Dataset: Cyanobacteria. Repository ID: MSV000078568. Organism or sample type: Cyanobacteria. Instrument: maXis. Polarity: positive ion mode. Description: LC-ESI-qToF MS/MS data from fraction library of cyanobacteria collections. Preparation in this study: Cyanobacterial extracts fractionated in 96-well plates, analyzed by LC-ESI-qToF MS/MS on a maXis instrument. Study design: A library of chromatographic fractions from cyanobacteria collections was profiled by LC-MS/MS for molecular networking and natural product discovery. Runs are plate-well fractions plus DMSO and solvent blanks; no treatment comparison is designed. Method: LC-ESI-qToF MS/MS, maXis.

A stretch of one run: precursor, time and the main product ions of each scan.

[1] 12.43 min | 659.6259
m/z (Th):
226.967 235.130 252.890 257.129 267.299 398.823 420.811 439.202 467.817 586.236 622.389 656.573 657.367 657.507
Abund:
568 473 526 494 536 484 505 894 515 578 831 494 620 999

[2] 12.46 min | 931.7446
m/z (Th):
216.921 226.949 537.225 538.227 566.285 567.297 581.212 593.268 607.242 613.239 653.295 659.280 865.516 866.504
Abund:
101 142 999 198 162 138 109 95 136 428 214 552 112 260

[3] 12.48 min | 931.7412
m/z (Th):
216.923 226.950 537.225 538.227 566.283 583.254 613.240 653.291 659.278 728.796 865.507 866.502 867.504 928.568
Abund:
82 132 999 69 71 70 395 105 459 71 225 133 107 71

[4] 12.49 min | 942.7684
m/z (Th):
226.949 514.228 537.224 538.224 539.231 574.245 614.239 629.235 630.239 660.288 661.263 938.579 939.567 940.564
Abund:
265 259 457 630 324 213 478 626 223 277 267 639 999 600

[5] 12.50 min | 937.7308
m/z (Th):
226.951 514.237 537.225 538.227 539.236 613.240 614.244 629.236 630.239 659.281 660.284 661.265 866.505 934.493
Abund:
111 143 999 400 84 394 308 217 103 409 99 100 70 70

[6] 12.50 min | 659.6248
m/z (Th):
226.949 256.259 319.228 403.236 563.965 626.945 634.832 636.749 656.448 656.588 656.632 656.968 657.366 657.504
Abund:
102 50 57 48 48 48 56 52 53 83 51 50 110 999
